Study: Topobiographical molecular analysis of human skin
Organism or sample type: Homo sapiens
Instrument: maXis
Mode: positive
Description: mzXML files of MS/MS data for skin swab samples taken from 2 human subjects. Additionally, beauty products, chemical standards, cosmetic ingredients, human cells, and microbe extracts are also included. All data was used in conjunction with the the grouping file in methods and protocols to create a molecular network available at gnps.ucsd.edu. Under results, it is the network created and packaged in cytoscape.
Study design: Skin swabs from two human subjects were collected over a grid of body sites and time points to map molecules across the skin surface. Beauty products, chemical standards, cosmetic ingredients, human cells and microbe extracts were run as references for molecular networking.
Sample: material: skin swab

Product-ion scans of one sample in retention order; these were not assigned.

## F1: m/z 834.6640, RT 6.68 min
strong (>30%): 169.1000 271.2556 315.2890 751.5055 817.5883 818.5927
medium (5-30%): 111.1185 117.0975 155.0815 183.2089 397.2378 407.9352 441.2630 485.2933

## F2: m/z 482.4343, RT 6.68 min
strong (>30%): 283.1743 465.3780
medium (5-30%): 133.0857 141.1115 177.1130 183.2095 199.1080 271.2684 284.1770 316.2939 444.0954 466.3776 467.3895 468.3805

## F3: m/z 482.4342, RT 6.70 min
strong (>30%): 283.1743 465.3782
medium (5-30%): 127.1466 133.0853 177.1124 178.1139 221.1367 239.1475 284.1802 315.2863 450.7901 466.3817 467.3820
weak (<5%): 134.0879

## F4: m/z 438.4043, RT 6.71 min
strong (>30%): 239.1489 421.3506 422.3559
medium (5-30%): 131.0695 133.0858 177.1106 183.2137 195.1249 222.1483 227.2321 240.1488 318.1952 340.7086
weak (<5%): 113.1397

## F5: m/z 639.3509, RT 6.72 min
strong (>30%): 325.1984 337.1046
medium (5-30%): 133.0853 177.1128 221.1395 265.1710 309.1799 315.2879 326.2020 327.2018 338.1081 339.1081 341.1732 459.2801

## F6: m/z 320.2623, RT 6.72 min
strong (>30%): 145.0855 201.1485
medium (5-30%): 146.0884 191.0932 202.1501 219.1617 229.1427 303.2201 304.2218 318.2080 318.7094
weak (<5%): 89.0231 173.0811 247.1491

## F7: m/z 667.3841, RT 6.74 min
strong (>30%): 325.1988 365.1356 366.1379 663.4647 664.4662 665.4702
medium (5-30%): 149.0567 222.1386 291.1700 326.2032 333.2482 355.2743 367.1436 397.2475

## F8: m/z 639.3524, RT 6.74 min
strong (>30%): 133.0868 325.1986 337.1059
medium (5-30%): 161.1216 177.1098 265.1644 315.2925 316.2953 326.2030 338.1066 459.2788 624.4366 636.4088 637.4141

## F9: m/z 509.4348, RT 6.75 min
strong (>30%): 133.0845 177.1112 327.2016
medium (5-30%): 127.1453 135.0891 183.2126 221.1361 222.1416 239.1480 283.1754 315.2896 328.2045 329.2098 365.1381

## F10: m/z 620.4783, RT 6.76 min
strong (>30%): 123.0777 149.0558 161.0434 164.1110 190.1132 210.1169 271.2722 300.2671 321.2478 337.0941 345.2379 347.1655 381.2158 617.8416

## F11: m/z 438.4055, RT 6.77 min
strong (>30%): 239.1483 421.3515
medium (5-30%): 133.0853 177.1114 240.1531 422.3548 423.3556
weak (<5%): 134.0904 195.1230 221.1366 228.2373 241.1488 340.2061 340.7087

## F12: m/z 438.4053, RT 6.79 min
strong (>30%): 239.1490 421.3512
medium (5-30%): 133.0861 151.0967 177.1125 195.1235 221.1371 240.1524 422.3546
weak (<5%): 183.2092 271.2645 272.2650 315.2906 423.3592

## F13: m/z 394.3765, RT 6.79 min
strong (>30%): 195.1230 377.3266
medium (5-30%): 127.1476 133.0853 134.0908 151.0982 196.1274 378.3296 379.3272
weak (<5%): 177.1105 197.1258 271.2630 293.9780 342.3072

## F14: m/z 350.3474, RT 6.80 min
strong (>30%): 151.0970 333.3021
medium (5-30%): 109.1010 113.1356 114.1403 127.1445 133.0872 141.1636 152.0974 183.0994 183.2090 230.1458 327.1710 334.3105

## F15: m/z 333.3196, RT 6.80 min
strong (>30%): 149.0599
medium (5-30%): 105.0341 122.9939 133.0818 150.0627 151.0965 152.1024 241.0899
weak (<5%): 106.0411 129.0650 151.0669 255.1163 287.1217 330.9836

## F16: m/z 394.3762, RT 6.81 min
strong (>30%): 133.0852 195.1226 377.3260
medium (5-30%): 127.1486 177.1120 196.1253 227.2360 378.3299
weak (<5%): 143.9841 151.0955 183.2102 279.1635 297.1709 375.3264

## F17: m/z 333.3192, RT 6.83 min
strong (>30%): 105.0349 149.0598
medium (5-30%): 106.0387 133.0884 150.0625 151.0981 183.2076 275.0811 276.1671 289.1670
weak (<5%): 107.0669 175.1204 241.1856 316.0991

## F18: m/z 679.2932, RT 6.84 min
strong (>30%): 337.1047 365.1352
medium (5-30%): 338.1124 366.1395 367.1386
weak (<5%): 189.1057 228.1322 307.1488 391.1956 417.9395 425.3827 459.7091 660.5350 677.4343

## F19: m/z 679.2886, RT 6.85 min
strong (>30%): 337.1033 365.1360 366.1388
medium (5-30%): 207.1273 338.1085 339.1191 677.4963
weak (<5%): 123.1196 195.1162 337.1763 364.1662 522.5622 647.6442 677.4400

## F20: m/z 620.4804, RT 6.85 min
strong (>30%): 105.0316 133.0840 163.0811 167.0328 187.1557 217.1029 221.1411 307.1906 310.1950 315.1913 332.1458 389.2239 616.5081 617.4852

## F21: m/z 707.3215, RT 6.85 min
strong (>30%): 365.1356 366.1400
medium (5-30%): 105.0744 163.0745 267.1453 344.1564 367.1458 704.5352
weak (<5%): 153.0259 177.1118 257.0923 339.2533 359.9251 471.2487

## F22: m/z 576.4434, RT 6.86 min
strong (>30%): 261.1109 297.1814 337.1037 338.1040 365.1372 413.3762
medium (5-30%): 178.1302 263.1221 281.2058 313.1964 338.2140 395.3620 414.3758 534.3387

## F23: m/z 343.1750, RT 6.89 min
strong (>30%): 105.0326 163.0756
medium (5-30%): 80.1149 123.8332 137.0992 164.0788 197.0401 317.2100
weak (<5%): 133.0827 183.0277 223.0998 279.1555 299.1139 321.7591

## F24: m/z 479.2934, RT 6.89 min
strong (>30%): 283.1741 465.3779
medium (5-30%): 133.0858 177.1114 221.1375 239.1508 271.2623 284.1781 315.2844 399.3058 400.3136 466.3778
weak (<5%): 390.2522 422.3533

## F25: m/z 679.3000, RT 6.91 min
strong (>30%): 337.1045 365.1364
medium (5-30%): 163.0728 338.1082 366.1379 677.4831
weak (<5%): 105.0357 155.1460 337.1506 367.1377 369.1537 403.2821 450.2681 641.2889

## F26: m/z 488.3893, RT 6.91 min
strong (>30%): 121.1048 133.0988 149.0987 155.1014 196.1424 213.1600 229.1544 258.1774 279.1955 289.1264 341.2117 401.6507 472.3758 486.3848

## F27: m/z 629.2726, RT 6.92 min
strong (>30%): 105.0349 163.0772 164.0779 167.1099 177.1205 199.9197 225.1120 245.1917 293.1831 296.1947 307.2045 391.2978 441.3345 588.8619

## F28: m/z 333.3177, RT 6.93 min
strong (>30%): 149.0587
medium (5-30%): 105.0333 133.0833 150.0653 151.0959
weak (<5%): 106.0304 201.0656 217.1586 233.1175 263.1467 291.1483 311.1938 313.1537 331.1571

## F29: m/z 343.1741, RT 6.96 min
strong (>30%): 105.0333 163.0758
medium (5-30%): 106.0382 164.0796
weak (<5%): 105.0724 149.1291 151.1158 154.1347 165.0779 227.1932 267.1647 311.6957 321.2138 341.3000

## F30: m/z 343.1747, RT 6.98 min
strong (>30%): 105.0333 163.0758
medium (5-30%): 153.1315 164.0773 283.1395 301.1386
weak (<5%): 106.0357 133.0987 137.1317 181.1602 285.1270 295.2713 296.2972

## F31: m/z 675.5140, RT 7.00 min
strong (>30%): 337.1042 365.1360
medium (5-30%): 112.0931 124.0801 316.1348 338.1091 343.1519 366.1415 655.4409 672.4642
weak (<5%): 275.7442 487.1259 647.2693 665.8754

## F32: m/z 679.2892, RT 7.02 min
strong (>30%): 337.1035 365.1358
medium (5-30%): 338.1076 366.1382
weak (<5%): 204.0824 210.1083 246.1359 319.2603 330.3037 506.7701 542.2340 635.5065 675.9888 677.4885

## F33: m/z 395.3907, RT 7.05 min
strong (>30%): 111.1164 145.0990 147.1175 159.1165 173.1299 195.1240 377.3232
medium (5-30%): 107.0834 125.1333 133.0876 161.1340 273.2571 315.3033 378.3273

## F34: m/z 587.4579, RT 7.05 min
strong (>30%): 133.0867 177.1113 337.1026 365.1306 570.3910 578.9076 579.4059 581.3835
medium (5-30%): 265.1698 559.8628 580.4052 582.8845 584.4553 585.4122

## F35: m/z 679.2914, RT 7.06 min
strong (>30%): 337.1053 365.1364
medium (5-30%): 338.1065 366.1371 677.3556
weak (<5%): 339.1138 367.1400 370.8672 557.4103 558.4030 605.0046 626.9193 670.8105 677.4576

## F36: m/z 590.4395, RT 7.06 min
strong (>30%): 587.4199 587.9248 588.4235
medium (5-30%): 133.0868 166.0936 199.1277 337.1077 498.7452 504.2264 509.4121 578.9058 579.4105 580.2471 588.9269

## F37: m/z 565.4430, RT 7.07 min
strong (>30%): 556.8965 557.3996 557.8964 559.3768 559.8517
medium (5-30%): 102.0646 155.0965 190.1188 221.1382 252.1208 365.1377 394.8379 419.2129 558.9177

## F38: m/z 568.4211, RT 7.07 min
strong (>30%): 556.8943 565.4100 565.9102 566.4143
medium (5-30%): 133.0853 177.1154 243.1527 289.1659 333.1822 365.1557 557.3986 557.9016 558.4210 559.3725

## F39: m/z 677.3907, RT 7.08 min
strong (>30%): 337.1042 365.1346
medium (5-30%): 338.1098 366.1394
weak (<5%): 163.0724 255.9714 275.2328 289.0623 309.1314 315.1207 364.9217 367.1495 409.3584 500.6566

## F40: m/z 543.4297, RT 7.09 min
strong (>30%): 534.8828 535.3853 537.3602
medium (5-30%): 102.0662 127.1185 133.0862 177.1121 276.1540 329.3032 337.1040 439.2486 526.3509 535.8878 537.8653

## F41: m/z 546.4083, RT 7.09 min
strong (>30%): 534.8812 535.3846 537.3632 543.3974 543.8954 544.4001
medium (5-30%): 133.0856 265.1608 299.7335 337.1060 419.2173 535.8796 537.8743 544.8951

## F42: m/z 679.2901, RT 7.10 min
strong (>30%): 337.1045 365.1360
medium (5-30%): 338.1084 366.1402 367.1560
weak (<5%): 198.0686 211.9744 256.0478 262.1383 311.2361 365.2599 379.4556 677.3580 677.4213

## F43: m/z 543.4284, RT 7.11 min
strong (>30%): 133.0834 222.1446 231.0547 337.1017 439.2443 473.3401 489.5033 509.2619 519.0092 534.8822 535.3925 537.3590 537.8542 540.9107

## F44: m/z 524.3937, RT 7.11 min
strong (>30%): 512.8693 513.3739 515.3437 515.8468 521.3843 521.8827 522.3869
medium (5-30%): 166.0910 178.1143 333.1945 377.2063 513.8745 514.3798 522.8845

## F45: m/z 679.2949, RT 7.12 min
strong (>30%): 337.1023 365.1361 366.1388
medium (5-30%): 338.1068
weak (<5%): 121.0654 166.0910 202.9166 334.1708 338.0202 339.1128 367.1399 368.2413 387.2336 547.1531

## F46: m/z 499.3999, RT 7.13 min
strong (>30%): 490.8567 491.3580 493.3314 493.8347
medium (5-30%): 102.0675 131.0695 133.0847 177.1121 221.1383 232.1258 392.7498 393.2424 491.8602 492.3614

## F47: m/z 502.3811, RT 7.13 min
strong (>30%): 490.8565 491.3624 491.8616 493.3320 499.3702 499.8735 500.3744
medium (5-30%): 133.0849 392.7466 395.2205 482.3687 493.8386 494.3385 500.8736

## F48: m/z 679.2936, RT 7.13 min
strong (>30%): 337.1034 365.1365
medium (5-30%): 338.1085 366.1383
weak (<5%): 143.0860 163.0728 181.1175 222.1327 223.1325 339.1101 364.9519 368.1611 387.1475 665.4636

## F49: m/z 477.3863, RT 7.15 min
strong (>30%): 468.8440 469.3458 471.3168 471.8144
medium (5-30%): 133.0844 298.1622 337.2675 362.2272 370.7411 374.2253 439.1150 460.3320 468.5203 472.3207

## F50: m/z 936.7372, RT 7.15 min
strong (>30%): 129.0740 149.0598 175.1572 177.1126 256.1272 266.0058 298.9420 650.7952 757.3515 824.6210 880.1513 920.6607 921.6443 934.8749

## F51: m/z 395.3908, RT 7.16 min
strong (>30%): 105.0674 111.1163 121.0981 131.0855 133.1019 145.1015 147.1111 159.1159 213.1670 241.1933 247.2416 275.2792 289.2862 311.1462

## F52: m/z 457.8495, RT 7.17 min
strong (>30%): 446.8317 447.3313 449.3129 449.8084 450.3134
medium (5-30%): 102.0655 133.0877 254.1439 330.2472 348.7244 351.2014 351.6997 455.3414 455.8497

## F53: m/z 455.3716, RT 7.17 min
strong (>30%): 446.8318 447.3311 449.3108
medium (5-30%): 102.0655 133.0838 177.1100 327.7683 333.1951 340.2120 348.7224 351.2030 447.8311 449.8137 450.3156

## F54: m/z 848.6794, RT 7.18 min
strong (>30%): 831.6052 832.6088 833.6149
medium (5-30%): 133.0822 177.1111 221.1411 253.1290 265.1638 365.1360 390.0834 397.2531 441.2761 530.3406 616.1823

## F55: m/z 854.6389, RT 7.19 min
strong (>30%): 151.9921 184.0110 225.0972 290.9551 297.2223 350.0948 353.2418 365.1230 409.9701 513.3516 678.5369 720.2899 850.6393 852.1515

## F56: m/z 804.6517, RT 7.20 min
strong (>30%): 293.1793 311.1891 547.4016 548.4000 787.5737 788.5846
medium (5-30%): 177.1141 285.2817 294.1827 312.1878 313.1989 329.3081 549.4206 789.5803

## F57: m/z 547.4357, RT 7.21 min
strong (>30%): 293.1784 311.1897
medium (5-30%): 95.0220 221.1203 264.0991 266.0187 312.1891 313.2015 329.1984 395.1696 405.2250 446.8065 483.2981 545.3631

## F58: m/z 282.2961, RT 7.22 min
strong (>30%): 111.1160 135.1151 243.2316 247.2439 265.2530
medium (5-30%): 95.0868 109.1027 121.1004 123.1158 125.0979 142.1253 149.1297 163.1476 261.2399

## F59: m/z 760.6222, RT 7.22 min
strong (>30%): 133.0882 177.1112 285.2799 329.3044 743.5481 744.5485
medium (5-30%): 161.1166 265.1638 293.1773 309.1933 330.3169 461.3903 548.3325 745.5578

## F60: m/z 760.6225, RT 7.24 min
strong (>30%): 372.7537 743.5524 744.5575 745.5397
medium (5-30%): 124.0835 133.0851 149.0599 177.1121 194.0512 221.1405 330.3111 378.1089 443.2666 757.4777

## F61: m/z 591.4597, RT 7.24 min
strong (>30%): 411.3636 412.3674
medium (5-30%): 95.0848 365.1231 413.3689 419.2496 429.3722
weak (<5%): 135.0443 159.1173 197.1323 207.2133 241.1270 430.3736 543.4897

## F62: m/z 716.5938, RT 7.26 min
strong (>30%): 133.0843 699.5228 700.5253
medium (5-30%): 221.1405 261.1091 265.1639 285.2769 309.1908 329.3062 460.2953 485.2968 503.3045 504.3089 523.4216

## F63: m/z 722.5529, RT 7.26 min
strong (>30%): 107.0875 135.0789 203.1405 247.1634 283.2656 294.9641 351.1820 365.1306 381.1068 494.3058 577.6782 655.5010 656.6011 719.5628

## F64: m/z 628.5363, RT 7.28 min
strong (>30%): 611.4732 612.4793
medium (5-30%): 125.1329 133.0848 221.1382 285.2784 309.1943 327.2025 329.3053 365.1293 394.7746 435.3815 613.4709 615.5112

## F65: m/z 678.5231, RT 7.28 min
strong (>30%): 337.1059 365.1358
medium (5-30%): 283.2587 338.1070 366.1394 367.1409 674.5334 675.5460
weak (<5%): 163.0751 211.0634 290.2094 315.1277 415.3380 676.9243

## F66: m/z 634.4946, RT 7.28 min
strong (>30%): 125.0973 139.9990 143.0693 204.1449 243.2496 268.0626 313.3020 317.2101 320.1630 337.0971 350.9808 402.2248 613.4903 631.1882

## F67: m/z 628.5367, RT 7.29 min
strong (>30%): 611.4699 612.4760
medium (5-30%): 133.0866 175.0953 177.1123 221.1393 265.1633 285.2762 309.1927 329.3044 330.3008 371.2327 415.2529 613.4670

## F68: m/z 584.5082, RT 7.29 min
strong (>30%): 133.0850 567.4459 568.4438
medium (5-30%): 119.0827 137.1015 177.1104 221.1398 241.2505 265.1641 286.2796 329.3040 342.1821 371.2252 569.4595

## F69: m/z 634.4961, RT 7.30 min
strong (>30%): 106.0468 155.0940 161.9784 200.0969 227.0194 283.2658 321.1318 337.1027 351.2080 365.1425 390.2327 428.3158 464.0850 632.4593

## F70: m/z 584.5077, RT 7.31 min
strong (>30%): 567.4471 568.4514
medium (5-30%): 133.0860 177.1116 221.1366 241.2495 265.1645 283.1772 285.2761 309.1898 329.3060 371.2253 523.4193 569.4556

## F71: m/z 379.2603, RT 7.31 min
strong (>30%): 250.0860
medium (5-30%): 203.0742 204.0804 232.0758 233.0791 251.0889
weak (<5%): 105.0328 176.0627 177.0678 205.0800 234.0839 252.0903 317.1616 377.2901

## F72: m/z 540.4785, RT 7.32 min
strong (>30%): 523.4203 524.4234
medium (5-30%): 133.0863 177.1128 205.1461 221.1394 239.1500 241.2513 285.2824 286.2855 327.2030 328.2031 329.3039 471.2401

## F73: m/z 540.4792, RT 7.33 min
strong (>30%): 523.4206 524.4216
medium (5-30%): 133.0858 177.1118 221.1406 285.2769 327.2025 328.2022 329.3070 525.4268
weak (<5%): 178.1126 265.1677 286.2793 479.3918

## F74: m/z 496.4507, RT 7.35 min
strong (>30%): 479.3948
medium (5-30%): 133.0873 177.1117 241.2524 283.1765 285.2798 329.3051 480.3969 481.3955
weak (<5%): 178.1186 195.1233 197.2291 221.1406 373.3334

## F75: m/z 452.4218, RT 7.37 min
strong (>30%): 239.1490 435.3694 436.3700
medium (5-30%): 133.0857 177.1116 197.2231 285.2773 329.3018 437.3771
weak (<5%): 111.1143 113.1355 221.1372 240.1486 241.2484

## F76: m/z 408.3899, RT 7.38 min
strong (>30%): 195.1231 391.3421
medium (5-30%): 133.0848 177.1131 196.1248 285.2770 286.2856 392.3473
weak (<5%): 151.0954 232.2075 269.1508 365.1332 368.9817 391.2425

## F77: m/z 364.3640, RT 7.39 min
strong (>30%): 133.0846 151.0967 347.3169
medium (5-30%): 123.1217 136.9967 150.9593 152.0704 155.1845 158.9708 243.0968 285.2746 286.2827 348.3171 349.3137

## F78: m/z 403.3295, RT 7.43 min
strong (>30%): 171.1382
medium (5-30%): 98.0303 101.0615 130.9922 167.1793 172.1413 251.2028 296.8075 322.1730 343.2133 365.1320 382.3987 385.3381 399.2076

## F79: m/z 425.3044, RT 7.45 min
strong (>30%): 92.0339 109.1030 153.0233 201.0035 201.1642 210.0275 225.9689 243.1565 267.7988 277.2088 299.2927 331.2151 369.1765 390.3110

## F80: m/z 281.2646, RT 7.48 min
strong (>30%): 105.0695 149.1310 151.1107 245.2273 246.2259 263.2352 264.2381
medium (5-30%): 109.1010 119.0853 121.0995 133.1019 135.1176 163.1487 189.1611

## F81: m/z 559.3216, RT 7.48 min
strong (>30%): 133.0873 142.9365 151.0339 159.0812 186.9598 221.1440 277.2055 307.1905 309.2787 325.2119 430.7924 435.3101 439.3362 455.3380

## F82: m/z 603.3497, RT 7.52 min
strong (>30%): 261.1073 365.1383 483.3632
medium (5-30%): 125.0939 142.9338 301.2257 325.2044 366.1389 381.2352 392.6637 455.3326 479.3199 499.3636 601.3716

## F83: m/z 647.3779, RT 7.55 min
strong (>30%): 337.1061 527.3885
medium (5-30%): 138.9774 147.1217 149.0186 149.0939 193.0497 209.0232 239.0844 240.0844 285.1406 378.8940 568.3727 644.8741

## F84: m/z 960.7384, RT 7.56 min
strong (>30%): 309.2786
medium (5-30%): 93.0688 153.0750 164.1110 173.1551 277.1460 310.2803 346.0846 552.3559 583.0669 604.3104 673.0319 682.5204 943.6609

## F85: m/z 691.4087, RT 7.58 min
strong (>30%): 365.1340 366.1394 571.4169 572.4404
medium (5-30%): 161.1393 209.1612 225.0226 279.8604 338.2323 344.9278 348.2604 361.2957 483.3667 590.4153

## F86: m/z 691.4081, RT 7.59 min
strong (>30%): 331.1789 337.0986 365.1357 571.4219 572.4319
medium (5-30%): 105.0520 195.0579 239.0848 287.1442 366.1390 527.4030 591.4207 687.4017 689.5773

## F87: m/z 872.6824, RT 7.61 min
strong (>30%): 309.2778 310.2806 855.6058
medium (5-30%): 91.0580 133.0846 150.9741 181.9507 336.2934 337.1143 434.3242 485.3025 569.2266 658.2733 869.4996

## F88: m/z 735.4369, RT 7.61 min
strong (>30%): 615.4493 616.4471 634.4619
medium (5-30%): 133.0851 195.0511 239.0888 244.1654 257.1211 279.1624 367.2729 420.3250 421.2060 433.1523 733.0250

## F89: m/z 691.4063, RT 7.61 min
strong (>30%): 239.0843 347.2572 365.1382 571.4177
medium (5-30%): 105.0704 151.0498 261.1123 267.1356 275.2197 347.6659 367.1395 527.3959 564.3981 572.4182

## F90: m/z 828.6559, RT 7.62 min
strong (>30%): 309.2809 310.2797
medium (5-30%): 145.1028 193.1272 312.2822 328.9573 399.8954 466.2250 559.9712 682.0064 692.3658 772.5408 811.5828 812.5809

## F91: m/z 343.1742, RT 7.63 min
strong (>30%): 105.0337 163.0753
medium (5-30%): 91.0542 106.0366 155.1411 164.0809 167.1125 169.1079 207.0988 233.2238 261.2273 279.2241 301.2155 341.2596
